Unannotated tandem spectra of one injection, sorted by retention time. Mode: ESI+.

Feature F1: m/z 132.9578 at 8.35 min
87.1032	21
88.0765	8
88.9972	100
90.0231	3
101.0958	56
105.1009	14
115.0626	4

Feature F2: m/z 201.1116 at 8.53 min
101.0888	4
111.0554	26
129.0419	88
147.0058	7
153.0757	2
155.0236	22
157.0078	4
169.0537	6
170.9791	8
171.9552	2
173.0654	5
183.0898	100

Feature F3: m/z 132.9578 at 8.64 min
87.0626	22
88.0679	9
88.9749	100
90.0750	3
91.1055	3
97.0690	3
101.0167	67
105.0928	15
115.0990	6

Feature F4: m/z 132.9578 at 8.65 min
88.0293	7
88.9834	100
90.0628	4
97.0878	3
101.0293	60
105.0742	16
115.1330	7

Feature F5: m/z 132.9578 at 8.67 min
87.0769	19
88.0721	9
89.0020	100
90.1077	3
91.0494	2
101.0468	56
105.1041	20
115.0960	3
119.1381	3

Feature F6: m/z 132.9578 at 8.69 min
87.0855	20
88.0861	9
89.0108	100
89.9759	3
97.1338	3
101.0426	61
105.1294	19
115.0624	5

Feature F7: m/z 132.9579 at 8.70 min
87.0978	17
88.0275	8
88.9879	100
90.0200	4
91.0726	3
101.0553	65
105.0689	16
115.0558	5

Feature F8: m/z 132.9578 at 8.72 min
86.1206	21
88.1063	8
89.0025	100
90.0485	4
97.1039	2
101.0638	69
105.0880	19
115.0693	6

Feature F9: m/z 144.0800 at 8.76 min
71.0833	3
74.1055	9
85.0489	5
97.1198	2
101.0879	17
111.1082	6
112.0711	100
113.0596	5
115.0577	9
116.1365	15
126.0349	20
128.1036	4
129.0814	3

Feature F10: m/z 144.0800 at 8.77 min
84.1193	16
85.0661	3
99.0240	54
101.0908	6
102.0453	25
112.0781	100
112.9541	5
116.1381	25
117.0496	62
118.1490	2
126.1115	37
127.0485	84
127.9642	3
129.1247	2

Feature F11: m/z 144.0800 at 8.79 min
70.0362	2
82.0395	4
84.1129	13
98.1041	23
99.1308	9
102.1045	4
104.1435	3
109.0762	7
112.1161	56
113.0035	5
115.1163	4
117.1091	50
118.0533	5
126.1450	27
127.0632	100

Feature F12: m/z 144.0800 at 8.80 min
86.1109	4
112.1379	49
113.0652	6
114.9469	2
117.1085	35
126.0187	17
127.1312	100
128.0556	8

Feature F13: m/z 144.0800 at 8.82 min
71.0895	11
85.1006	7
101.0213	10
112.0812	81
116.1238	4
118.1441	27
126.1498	9
127.0534	100

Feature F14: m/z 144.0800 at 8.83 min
70.9460	5
99.0999	18
100.9878	11
102.0519	4
113.1536	6
114.0042	2
117.1556	55
127.1326	100
128.1283	4

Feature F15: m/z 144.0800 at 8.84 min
101.1154	7
102.0883	2
112.1448	30
117.0534	27
118.1040	4
119.0253	2
126.1207	9
127.0970	100
128.0197	2

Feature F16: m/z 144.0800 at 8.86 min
85.0475	9
88.1260	19
99.0986	34
101.1346	3
102.1418	5
103.1181	3
109.0696	4
112.1443	64
117.0252	34
126.1404	13
127.0298	100
128.0696	8

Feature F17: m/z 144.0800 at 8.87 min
85.0944	3
99.0986	12
100.0103	2
101.0512	6
102.1351	8
103.0615	4
109.1253	5
111.1004	3
112.0272	35
116.1472	22
117.0964	45
126.1670	20
126.9985	100
129.1028	2

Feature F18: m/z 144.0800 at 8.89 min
82.0288	6
85.0995	7
97.0396	4
99.0792	46
99.9990	6
101.1117	3
107.9767	5
112.1060	83
113.0420	11
114.1402	3
116.0559	29
117.1412	100
118.0887	12
126.1216	16
127.0556	95
129.0603	8

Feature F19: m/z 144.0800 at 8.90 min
84.0778	30
85.0422	9
86.0339	4
98.0725	31
99.0250	27
101.0326	9
102.1010	7
107.0721	3
111.0612	9
116.1466	19
126.1544	20
127.0553	100

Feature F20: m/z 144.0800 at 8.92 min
73.0835	2
85.0453	8
88.0975	3
98.1244	23
99.0317	27
99.9743	2
100.9680	11
102.1101	7
108.9846	3
111.0140	4
115.0712	5
116.1572	23
117.1257	29
126.0891	25
127.0759	100

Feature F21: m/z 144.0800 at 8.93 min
67.0258	5
85.0998	11
88.1207	3
100.0261	3
101.0420	12
112.1263	68
115.0223	2
116.0690	22
126.0541	13
127.1693	100

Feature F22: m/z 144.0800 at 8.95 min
71.0927	2
85.0282	3
88.1181	9
98.0908	38
99.0925	31
100.9043	6
102.0837	6
109.0391	8
112.0918	79
112.8439	4
113.9253	3
115.0595	4
117.1438	13
118.0907	3
125.9982	26
127.0307	100

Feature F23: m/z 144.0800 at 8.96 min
84.0785	18
85.0566	4
98.1312	31
101.0243	8
102.0588	5
103.0713	5
112.0942	69
114.0597	2
115.0666	5
117.0810	12
118.1426	4
127.0644	100
129.1658	2

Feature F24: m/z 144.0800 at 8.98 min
85.1102	4
98.0736	21
99.1073	32
100.9928	9
109.0474	7
111.1490	6
112.0786	51
114.1021	3
115.1089	2
127.0517	100

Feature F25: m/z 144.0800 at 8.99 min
84.0941	17
85.0194	9
99.1293	28
101.1259	8
102.1083	8
111.1428	5
112.0665	53
113.0961	3
116.1207	14
126.1194	17
127.0437	100

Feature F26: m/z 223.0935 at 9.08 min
119.1396	3
125.1287	2
147.1831	2
149.1110	11
151.1567	4
153.1732	3
163.0732	14
165.1291	27
167.1717	7
176.0504	5
177.1446	18
178.1106	17
179.0771	17
180.1000	3
181.1753	4
187.1905	5
190.0330	3
190.9887	87
192.1158	4
193.0148	10
194.1592	5
195.0750	17
205.0539	100
206.1858	4
206.9993	5
208.9745	10

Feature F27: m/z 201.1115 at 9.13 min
111.0745	28
129.0963	90
147.1467	7
153.1444	2
155.0531	5
165.1770	2
169.1311	7
171.0741	3
173.1364	4
183.1163	100
186.1844	2

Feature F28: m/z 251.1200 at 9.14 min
191.1164	4
204.9593	9
207.1138	4
209.0940	4
219.0027	23
223.0042	100
233.1703	11

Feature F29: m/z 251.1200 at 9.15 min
191.0055	4
193.1548	3
204.9468	7
206.9944	4
208.9803	3
218.9986	21
223.0304	100
233.1915	11
236.8067	3

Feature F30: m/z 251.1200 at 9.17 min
191.0297	6
193.1415	2
205.0281	9
206.9929	6
209.0101	4
218.9531	21
222.9742	100
233.2007	12

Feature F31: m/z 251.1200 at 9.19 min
190.9589	6
204.9943	9
206.1788	2
207.1175	5
209.0051	4
219.0066	23
223.0286	100
233.0855	11

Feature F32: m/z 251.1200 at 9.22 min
190.9982	5
204.9874	9
207.0383	5
208.8913	4
219.0222	19
222.9827	100
233.0854	12
237.0849	3

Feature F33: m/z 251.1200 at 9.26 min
190.9871	5
204.9456	12
207.0025	5
209.0886	4
219.0005	20
223.0001	100
233.0498	10
236.8865	3

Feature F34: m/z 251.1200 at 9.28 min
147.0672	2
191.0781	5
205.0175	12
207.0418	5
208.9862	3
218.9837	19
223.0140	100
233.0862	13
236.9231	3

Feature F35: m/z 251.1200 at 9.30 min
147.0977	3
191.0834	5
205.0621	15
207.0261	5
209.1084	3
219.0287	20
223.0618	100
233.1394	11

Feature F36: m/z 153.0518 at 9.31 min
95.1243	3
97.1104	7
107.0793	12
111.1135	14
121.0553	100
123.1143	3
125.0782	34
135.0471	63
136.1188	5
138.9159	9

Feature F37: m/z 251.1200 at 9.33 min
147.1168	3
190.9708	6
204.9663	11
207.0102	5
209.0056	3
218.9704	17
223.0064	100
233.0618	10
237.0195	3

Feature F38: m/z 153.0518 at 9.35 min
83.0543	5
93.0427	12
95.1009	3
97.1336	6
107.0623	12
109.1152	8
111.0985	16
121.0379	100
123.1383	3
125.0956	33
135.0109	71
136.0759	7
139.0286	9

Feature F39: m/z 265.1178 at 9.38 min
136.1404	7
147.1377	12
219.1534	11
220.1616	4
223.0858	4
237.0663	5
247.2859	100

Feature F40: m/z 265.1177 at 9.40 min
136.1320	7
147.1451	14
219.1512	11
220.1761	3
223.0927	5
237.0615	6
247.2350	100

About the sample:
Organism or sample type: Homo sapiens
Acquired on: LTQ Orbitrap Velos (Thermo Scientific)
Study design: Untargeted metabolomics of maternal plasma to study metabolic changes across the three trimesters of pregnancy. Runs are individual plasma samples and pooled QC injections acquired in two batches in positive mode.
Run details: material: maternal plasma
Dataset: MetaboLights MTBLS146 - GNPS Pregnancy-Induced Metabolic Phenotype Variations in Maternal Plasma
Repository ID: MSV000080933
